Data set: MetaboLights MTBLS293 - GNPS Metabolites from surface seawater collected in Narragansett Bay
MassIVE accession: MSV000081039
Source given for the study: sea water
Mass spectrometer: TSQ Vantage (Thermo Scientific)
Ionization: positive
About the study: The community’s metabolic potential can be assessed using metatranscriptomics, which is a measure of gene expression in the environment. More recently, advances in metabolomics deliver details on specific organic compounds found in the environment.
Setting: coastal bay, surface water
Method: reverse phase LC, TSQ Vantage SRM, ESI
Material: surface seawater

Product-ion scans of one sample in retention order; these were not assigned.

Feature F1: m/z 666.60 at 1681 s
    278.93 0.13
    371.94 0.13
    395.22 0.13
    409.19 0.21
    421.62 0.16
    465.69 0.13
    487.33 0.24
    519.42 0.12
    530.53 0.29
    531.74 0.31
    535.12 0.14
    547.23 0.39
    561.65 0.13
    588.16 0.12
    598.76 0.24
    599.81 0.15
    607.25 1.00
    608.18 0.17
    609.34 0.23
    631.17 0.16
    649.54 0.19
    650.44 0.30

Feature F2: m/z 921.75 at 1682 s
    319.22 0.01
    409.25 0.01
    490.42 0.01
    551.26 0.01
    611.25 0.01
    639.33 0.02
    640.42 0.02
    653.18 0.01
    741.42 0.02
    801.30 0.01
    827.07 0.01
    839.67 0.01
    861.36 0.09
    874.79 0.01
    877.53 0.01
    887.86 0.01
    903.30 0.02
    921.74 1.00

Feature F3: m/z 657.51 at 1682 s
    262.72 0.06
    287.06 0.06
    319.14 1.00
    320.50 0.05
    356.17 0.05
    359.41 0.08
    375.14 0.51
    393.09 0.06
    419.07 0.06
    488.03 0.04
    496.25 0.04
    525.84 0.07
    528.89 0.05
    575.24 0.06
    576.30 0.12
    588.55 0.05
    597.45 0.06
    598.70 0.09
    599.47 0.06
    614.27 0.05
    639.26 0.19
    657.56 0.19

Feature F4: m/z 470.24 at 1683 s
    409.22 0.03
    452.16 0.07
    453.16 1.00
    470.28 0.12

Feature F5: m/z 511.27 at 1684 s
    283.12 0.12
    288.97 0.10
    333.09 1.00
    343.23 0.23
    365.27 0.13
    366.16 0.33
    391.43 0.18
    409.17 0.12
    429.17 0.38
    439.53 0.11
    443.23 0.13
    451.39 0.19
    452.60 0.12
    453.37 0.12
    465.50 0.15
    466.33 0.10
    475.51 0.12
    492.03 0.11
    492.57 0.21
    493.33 0.57
    494.07 0.13
    511.21 0.52

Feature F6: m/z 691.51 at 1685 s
    301.27 0.16
    319.20 0.62
    337.36 0.13
    339.31 0.41
    375.30 0.88
    383.43 0.14
    395.25 0.55
    405.32 0.13
    409.31 0.13
    413.33 0.30
    470.26 0.13
    471.16 0.13
    503.35 0.13
    531.43 0.22
    549.39 0.11
    554.66 0.16
    573.07 0.12
    622.95 0.28
    631.45 0.58
    672.24 0.26
    673.13 0.33
    691.62 1.00

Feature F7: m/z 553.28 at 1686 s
    183.09 0.12
    335.18 0.12
    351.92 0.15
    363.03 0.17
    393.37 0.27
    433.42 0.15
    449.25 0.12
    463.56 0.13
    470.30 0.24
    485.27 0.14
    489.10 0.28
    490.33 0.15
    493.40 0.67
    495.33 0.16
    509.67 0.17
    510.37 0.15
    517.46 0.13
    525.00 0.18
    534.29 0.69
    535.32 1.00
    536.01 0.15
    553.50 0.31

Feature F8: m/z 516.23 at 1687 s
    169.24 0.12
    272.23 0.13
    300.38 0.12
    329.26 0.18
    342.66 0.12
    379.71 0.14
    401.00 0.16
    410.40 0.14
    411.11 0.26
    412.23 0.12
    431.84 0.12
    435.33 0.13
    437.68 0.26
    445.32 0.18
    447.86 0.39
    455.32 0.10
    463.28 0.30
    485.29 0.20
    497.28 0.78
    498.32 1.00
    498.92 0.29
    515.89 0.15

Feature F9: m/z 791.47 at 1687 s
    489.24 1.00
    490.20 0.47
    543.31 0.40
    544.31 0.18

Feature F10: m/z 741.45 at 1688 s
    470.36 0.03
    489.25 1.00
    491.27 0.59
    493.29 0.36
    512.32 0.07

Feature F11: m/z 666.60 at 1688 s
    283.38 0.18
    336.25 0.12
    356.29 0.15
    364.29 0.11
    394.59 0.11
    409.21 0.14
    462.49 0.21
    474.45 0.11
    476.49 0.15
    486.58 0.11
    504.17 0.17
    506.28 0.17
    530.69 0.20
    606.38 0.47
    607.23 1.00
    607.73 0.31
    617.70 0.15
    623.43 0.12
    625.56 0.20
    630.21 0.11
    648.38 0.16
    666.54 0.10

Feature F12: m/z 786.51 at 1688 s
    285.21 0.18
    305.35 0.20
    306.17 0.44
    319.10 0.24
    360.43 0.17
    363.28 0.23
    475.34 0.50
    489.30 0.21
    491.60 0.42
    531.39 0.87
    582.73 0.20
    608.47 0.90
    613.53 0.69
    614.59 0.34
    615.24 0.16
    650.69 0.74
    669.44 0.16
    718.59 0.16
    752.16 0.41
    769.19 0.36
    770.04 0.25
    786.88 1.00

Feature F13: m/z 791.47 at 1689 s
    489.27 0.72
    490.22 1.00
    491.20 0.42
    543.29 0.19
    544.28 0.32
    545.28 0.18
    673.40 0.04
    733.37 0.15

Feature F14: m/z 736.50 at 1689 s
    303.36 0.09
    309.12 0.18
    385.19 0.08
    415.51 0.12
    431.28 0.09
    447.72 0.10
    483.58 0.08
    511.54 0.07
    532.53 0.08
    539.41 0.48
    546.12 0.07
    547.54 0.08
    557.34 1.00
    562.41 0.10
    599.95 0.13
    615.30 0.07
    616.42 0.20
    676.36 0.71
    690.14 0.13
    718.04 0.19
    727.50 0.11
    736.19 0.40

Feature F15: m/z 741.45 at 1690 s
    489.21 1.00
    490.24 0.71
    491.22 0.28
    492.21 0.18
    493.32 0.58
    494.36 0.25

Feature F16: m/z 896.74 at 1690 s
    319.25 0.09
    613.46 0.15
    639.47 0.20
    878.40 0.01
    896.68 1.00

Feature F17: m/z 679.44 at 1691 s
    197.12 0.04
    210.97 0.09
    213.10 0.04
    226.94 0.11
    235.14 0.10
    249.22 0.08
    423.26 0.91
    454.28 0.03
    477.53 0.06
    491.32 0.81
    505.27 1.00
    507.37 0.07
    519.49 0.11
    543.13 0.04
    553.37 0.05
    559.39 0.07
    596.48 0.05
    618.54 0.05
    619.43 0.37
    641.32 0.04
    679.41 0.13

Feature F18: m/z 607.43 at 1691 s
    241.26 0.08
    285.32 0.11
    305.21 0.23
    336.97 0.06
    352.98 0.06
    359.25 0.29
    431.34 0.06
    477.21 0.07
    487.40 0.09
    490.73 0.07
    491.45 0.09
    497.51 0.25
    505.37 0.08
    515.32 0.37
    523.43 0.07
    525.51 0.09
    526.41 0.07
    547.25 0.41
    549.38 0.13
    561.01 0.08
    589.37 1.00
    607.49 0.07

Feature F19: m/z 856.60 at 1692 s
    465.11 0.01
    480.76 0.01
    528.39 0.11
    546.35 0.08
    670.24 0.01
    683.38 0.01
    719.81 0.01
    774.82 0.01
    788.12 0.02
    796.48 0.02
    809.85 0.01
    810.39 0.01
    838.77 0.01
    847.30 0.02
    856.60 1.00

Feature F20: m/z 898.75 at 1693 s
    319.14 0.09
    321.05 0.04
    579.52 0.01
    599.47 0.01
    613.45 0.12
    614.56 0.02
    615.36 0.13
    626.70 0.01
    639.94 0.02
    640.51 0.01
    641.43 0.28
    642.44 0.02
    769.39 0.01
    772.81 0.01
    829.83 0.01
    862.66 0.01
    898.70 1.00

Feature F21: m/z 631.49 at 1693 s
    273.21 0.04
    319.17 1.00
    324.46 0.05
    343.09 0.04
    344.20 0.03
    349.38 0.04
    351.23 0.04
    375.34 0.34
    426.73 0.03
    446.27 0.04
    519.29 0.04
    562.66 0.04
    571.21 0.04
    612.97 0.06
    613.54 0.03
    631.51 0.27

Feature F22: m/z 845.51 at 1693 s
    379.31 0.05
    393.21 0.19
    475.26 0.13
    527.16 0.04
    531.27 0.04
    587.36 0.07
    588.36 0.07
    590.91 0.04
    624.24 0.06
    642.41 0.03
    657.56 0.07
    665.53 0.06
    671.50 0.07
    685.56 0.05
    708.58 0.08
    762.69 0.12
    776.72 0.09
    785.68 0.04
    808.88 0.05
    816.66 0.09
    827.62 0.08
    845.51 1.00

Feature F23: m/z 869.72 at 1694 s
    319.29 0.14
    320.03 0.06
    320.58 0.07
    321.43 0.04
    369.29 0.05
    501.49 0.05
    505.08 0.04
    574.27 0.11
    592.39 0.03
    609.37 0.03
    613.30 0.25
    614.43 1.00
    615.47 0.44
    666.18 0.05
    671.47 0.08
    685.31 0.11
    709.57 0.04
    735.45 0.08
    802.80 0.05
    812.85 0.06
    825.61 0.08
    827.98 0.05

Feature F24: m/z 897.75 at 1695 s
    319.23 0.12
    320.42 0.10
    321.16 0.32
    444.46 0.04
    549.50 0.05
    553.40 0.05
    614.47 0.32
    615.72 0.16
    616.44 0.37
    641.49 0.34
    642.45 1.00
    643.69 0.04
    646.68 0.04
    747.06 0.06
    762.67 0.08
    781.30 0.07
    782.94 0.06
    795.36 0.06
    831.55 0.05
    839.53 0.14
    881.17 0.05
    881.79 0.04

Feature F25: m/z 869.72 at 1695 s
    279.33 0.03
    319.23 0.45
    417.50 0.06
    544.63 0.05
    551.43 0.07
    613.53 1.00
    614.46 0.05
    632.53 0.04
    663.28 0.04
    734.16 0.05
    782.22 0.05
    810.37 0.04
    812.34 0.05
    823.97 0.03
    826.19 0.04
    852.48 0.04
    869.55 0.05

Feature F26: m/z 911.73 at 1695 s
    333.23 0.01
    334.10 0.01
    458.24 0.01
    493.46 0.01
    512.36 0.01
    513.19 0.01
    559.34 0.01
    613.43 0.08
    614.61 0.12
    615.75 0.02
    626.23 0.02
    628.57 0.01
    640.38 0.01
    643.65 0.01
    653.55 0.02
    654.44 0.03
    655.49 0.03
    674.83 0.01
    685.38 0.01
    853.22 0.01
    894.57 0.01
    911.67 1.00

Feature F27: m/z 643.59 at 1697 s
    308.34 0.09
    335.41 1.00
    336.33 0.16
    585.52 0.04
    625.23 0.04
    643.65 0.55

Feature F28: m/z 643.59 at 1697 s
    335.36 0.60
    336.36 0.99
    337.69 0.04
    356.22 0.06
    365.97 0.06
    416.18 0.06
    424.34 0.05
    430.89 0.04
    434.65 0.05
    478.24 0.14
    500.08 0.05
    518.33 0.06
    562.54 0.06
    576.00 0.04
    577.53 0.06
    584.42 0.10
    585.34 0.06
    598.12 0.04
    609.22 0.05
    610.81 0.04
    627.27 0.23
    643.66 1.00

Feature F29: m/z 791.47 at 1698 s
    489.19 0.07
    515.31 0.16
    517.31 1.00
    791.44 0.45

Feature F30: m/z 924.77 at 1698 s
    319.20 0.17
    320.07 0.01
    321.38 0.02
    613.58 0.02
    625.63 0.02
    627.50 0.04
    639.56 0.16
    640.47 0.03
    641.50 0.35
    653.67 0.01
    667.23 0.01
    667.77 0.02
    703.38 0.01
    770.57 0.01
    788.68 0.01
    797.94 0.02
    804.82 0.01
    864.50 0.03
    906.38 0.01
    924.60 1.00

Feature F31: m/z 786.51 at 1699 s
    257.29 0.14
    333.19 0.30
    417.50 0.09
    446.59 0.13
    489.32 0.13
    503.18 0.15
    504.39 0.21
    514.29 0.09
    514.89 0.11
    515.57 0.21
    529.37 0.42
    607.52 0.59
    613.45 0.37
    641.35 0.14
    650.71 0.30
    718.71 0.17
    751.19 0.09
    755.51 0.12
    768.20 0.23
    768.78 0.09
    786.17 0.70
    786.79 1.00

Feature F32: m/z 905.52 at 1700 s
    605.42 0.02
    631.32 0.62
    677.27 0.08
    743.43 0.03
    887.30 0.03
    905.45 1.00

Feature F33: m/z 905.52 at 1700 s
    469.28 0.03
    631.34 1.00
    632.30 0.16
    677.26 0.14
    743.32 0.05

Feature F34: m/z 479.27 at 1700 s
    168.14 0.11
    225.28 0.07
    285.55 0.09
    311.16 0.14
    313.40 0.12
    316.82 0.09
    326.92 0.08
    343.27 0.09
    346.37 0.10
    352.84 0.21
    367.12 0.30
    396.32 0.45
    397.16 0.24
    410.98 0.73
    419.01 0.26
    420.27 0.09
    433.11 0.18
    443.56 0.07
    460.29 0.23
    461.26 0.43
    462.01 0.35
    479.37 1.00

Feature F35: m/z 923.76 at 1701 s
    319.19 0.02
    320.28 0.01
    609.00 0.01
    639.39 0.05
    639.94 0.01
    640.58 0.10
    641.60 0.01
    666.53 0.01
    786.45 0.01
    803.53 0.01
    863.54 0.06
    905.56 0.01
    923.67 1.00

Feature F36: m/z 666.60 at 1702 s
    311.27 0.10
    333.09 0.12
    446.76 0.10
    485.07 0.09
    489.51 0.20
    513.45 0.10
    530.37 0.22
    530.98 0.21
    531.99 0.14
    547.25 0.13
    578.19 0.15
    598.65 0.27
    599.80 0.19
    607.29 1.00
    608.38 0.29
    609.21 0.11
    623.65 0.08
    631.45 0.10
    632.25 0.08
    640.45 0.12
    648.73 0.20
    649.29 0.10

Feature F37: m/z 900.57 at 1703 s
    321.36 0.03
    322.39 0.06
    559.53 0.03
    579.55 0.03
    600.29 0.02
    601.52 0.02
    614.58 0.02
    615.40 0.09
    616.55 0.05
    617.46 0.13
    619.47 0.02
    625.64 0.02
    643.48 0.37
    657.63 0.02
    670.43 0.02
    711.47 0.04
    724.57 0.03
    774.76 0.03
    839.43 0.08
    840.03 0.02
    840.86 0.02
    900.78 1.00

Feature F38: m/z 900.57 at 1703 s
    322.33 0.12
    449.73 0.20
    518.30 0.14
    579.52 0.17
    603.18 0.14
    604.77 0.21
    616.54 0.52
    617.39 0.37
    630.68 0.24
    632.50 0.27
    635.48 0.15
    644.56 0.66
    671.39 0.12
    697.54 0.22
    722.17 0.13
    771.30 0.12
    788.39 0.22
    841.43 0.15
    845.05 0.16
    861.27 0.18
    883.33 0.17
    900.66 1.00

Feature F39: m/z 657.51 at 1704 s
    286.91 0.03
    316.03 0.04
    319.18 1.00
    320.12 0.09
    353.13 0.05
    375.16 0.34
    377.24 0.06
    379.36 0.05
    391.16 0.06
    475.40 0.04
    489.56 0.05
    512.38 0.03
    518.66 0.06
    520.70 0.04
    521.43 0.03
    522.03 0.03
    575.31 0.06
    599.20 0.09
    621.35 0.06
    629.21 0.08
    639.35 0.12
    657.41 0.16

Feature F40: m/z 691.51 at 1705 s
    291.29 0.14
    319.25 0.85
    320.38 0.17
    337.08 0.21
    339.41 0.52
    375.33 0.76
    393.71 0.15
    395.45 1.00
    437.25 0.16
    503.41 0.20
    505.36 0.18
    519.43 0.13
    534.39 0.16
    548.42 0.43
    561.52 0.16
    562.54 0.13
    563.33 0.17
    571.31 0.13
    622.81 0.14
    631.43 0.58
    673.53 0.25
    691.57 0.58

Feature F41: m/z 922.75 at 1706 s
    319.33 0.11
    617.22 0.01
    625.58 0.03
    639.44 0.45
    646.89 0.02
    786.40 0.02
    854.48 0.02
    862.30 0.02
    922.65 1.00

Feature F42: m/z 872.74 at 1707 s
    319.35 0.02
    321.22 0.05
    329.07 0.01
    614.48 0.03
    615.50 0.43
    675.04 0.02
    746.63 0.03
    807.72 0.02
    813.25 0.02
    872.82 1.00

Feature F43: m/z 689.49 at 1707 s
    319.15 0.07
    334.15 0.09
    337.29 0.11
    341.47 0.09
    375.39 0.14
    393.40 0.14
    415.10 0.11
    416.47 0.07
    421.26 0.09
    484.54 0.07
    533.42 0.38
    538.16 0.07
    547.34 1.00
    552.70 0.07
    561.46 0.27
    615.53 0.07
    620.84 0.08
    629.46 0.07
    654.52 0.08
    671.30 0.44
    672.28 0.14
    689.53 0.07

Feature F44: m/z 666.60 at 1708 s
    409.38 0.27
    410.39 0.17
    411.47 0.22
    429.68 0.23
    462.21 0.20
    530.57 0.24
    540.54 0.21
    546.38 0.25
    547.17 0.20
    584.35 0.13
    597.41 0.15
    598.36 0.14
    598.91 0.31
    606.33 1.00
    607.16 0.67
    619.83 0.20
    621.44 0.19
    624.31 0.17
    643.11 0.17
    648.70 0.39
    649.49 0.21
    666.62 0.31

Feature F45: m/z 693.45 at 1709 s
    211.14 0.10
    226.99 0.09
    249.01 0.05
    320.34 0.04
    437.19 0.71
    491.53 0.05
    505.30 1.00
    556.14 0.03
    556.72 0.09
    566.67 0.05
    573.39 0.05
    624.76 0.06
    633.40 0.32
    675.38 0.04
    693.56 0.06

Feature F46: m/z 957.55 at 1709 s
    493.30 0.08
    655.35 1.00
    679.30 0.06
    681.32 0.05
    705.33 0.33
    795.43 0.12
    957.87 0.14

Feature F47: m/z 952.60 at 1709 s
    301.07 0.02
    639.47 0.03
    653.01 0.02
    653.64 0.02
    655.48 0.15
    669.59 0.02
    695.65 0.01
    771.39 0.01
    789.62 0.02
    831.56 0.07
    872.73 0.02
    883.43 0.03
    891.41 0.38
    952.37 1.00
    952.93 0.41

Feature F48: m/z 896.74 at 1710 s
    319.17 0.09
    577.26 0.01
    613.51 0.15
    639.44 0.25
    896.63 1.00

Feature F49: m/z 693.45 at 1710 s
    211.01 0.09
    274.21 0.14
    395.16 0.13
    437.25 0.64
    438.15 0.53
    439.35 0.08
    484.25 0.07
    491.03 0.07
    505.30 0.40
    506.47 1.00
    520.62 0.07
    546.19 0.14
    556.68 0.16
    557.95 0.08
    574.50 0.08
    592.24 0.10
    612.45 0.17
    626.52 0.09
    633.77 0.13
    634.47 0.45
    635.44 0.17
    652.55 0.11

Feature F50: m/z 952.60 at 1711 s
    350.25 0.07
    434.36 0.18
    475.06 0.08
    611.43 0.10
    640.63 0.12
    654.23 0.27
    654.78 0.14
    655.50 0.21
    656.41 0.75
    656.96 0.12
    670.75 0.22
    773.26 0.08
    790.55 0.09
    830.42 0.08
    832.20 0.11
    870.73 0.12
    892.19 0.26
    892.73 0.69
    906.65 0.17
    934.39 0.29
    936.60 0.15
    952.61 1.00

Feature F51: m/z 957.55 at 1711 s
    493.34 0.05
    494.37 0.04
    655.38 0.69
    656.31 1.00
    705.35 0.19
    706.30 0.36
    796.48 0.11

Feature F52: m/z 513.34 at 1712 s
    231.08 0.15
    342.33 0.20
    355.25 0.35
    362.06 0.15
    371.28 0.25
    388.32 0.48
    418.27 0.23
    419.15 0.13
    431.29 0.29
    432.47 0.17
    433.30 0.16
    441.31 0.17
    444.86 0.13
    445.81 0.27
    455.27 0.20
    467.19 0.17
    470.00 0.14
    477.26 0.15
    494.42 0.29
    495.23 1.00
    496.12 0.31
    513.49 0.64

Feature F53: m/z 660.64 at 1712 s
    308.25 0.82
    336.34 0.32
    353.29 1.00
    601.06 0.04
    642.42 0.06
    643.38 0.04

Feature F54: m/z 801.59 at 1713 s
    300.25 0.03
    319.22 0.09
    390.33 0.04
    503.46 0.05
    505.29 0.14
    517.47 0.07
    519.45 0.09
    545.28 0.26
    613.62 0.22
    629.42 0.10
    643.64 0.04
    657.48 0.06
    681.25 0.04
    689.17 0.05
    713.08 0.03
    719.45 0.12
    741.39 0.17
    743.40 0.06
    755.53 0.03
    766.80 0.04
    783.01 0.05
    801.52 1.00

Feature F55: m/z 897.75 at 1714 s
    319.26 0.30
    320.24 0.04
    321.14 0.20
    599.50 0.08
    613.48 0.36
    614.61 0.11
    615.46 0.62
    616.54 0.04
    640.49 0.07
    641.53 1.00
    642.61 0.05
    694.74 0.03
    762.55 0.04

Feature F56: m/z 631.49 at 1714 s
    308.25 0.09
    319.19 0.93
    323.30 0.08
    335.29 0.12
    343.07 0.21
    369.61 0.10
    375.19 0.52
    473.31 0.07
    483.56 0.06
    487.58 0.07
    495.57 0.07
    526.27 0.07
    531.45 0.07
    547.41 0.09
    562.91 0.08
    564.12 0.07
    571.34 0.22
    573.18 0.12
    575.16 0.09
    585.01 0.08
    613.01 0.12
    631.51 1.00

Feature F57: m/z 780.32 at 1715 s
    509.19 0.11
    549.20 0.11
    719.36 0.14
    720.39 0.05
    763.07 1.00
    780.30 0.18

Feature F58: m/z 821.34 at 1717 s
    313.13 0.06
    315.35 0.05
    414.94 0.05
    453.19 0.06
    506.38 0.05
    509.58 0.07
    617.32 0.06
    641.42 0.06
    684.19 0.05
    684.85 0.07
    691.91 0.08
    700.51 0.06
    701.41 0.38
    705.39 0.05
    736.89 0.07
    758.41 0.06
    760.27 0.11
    761.58 0.78
    802.68 0.28
    803.44 0.10
    821.11 1.00
    821.66 0.44

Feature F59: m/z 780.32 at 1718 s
    295.15 0.03
    509.11 0.07
    510.10 0.08
    549.20 0.07
    550.16 0.09
    720.40 0.05
    763.16 0.38
    764.10 1.00

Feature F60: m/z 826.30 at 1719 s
    369.05 0.05
    389.14 0.04
    481.45 0.06
    516.52 0.13
    529.27 0.08
    531.23 0.05
    543.21 0.09
    599.55 0.04
    631.40 0.06
    639.55 0.05
    655.41 0.04
    674.70 0.06
    679.48 0.05
    705.36 0.10
    708.19 0.05
    757.72 0.09
    765.41 0.33
    767.34 0.09
    768.55 0.04
    780.99 0.05
    808.72 0.05
    826.49 1.00
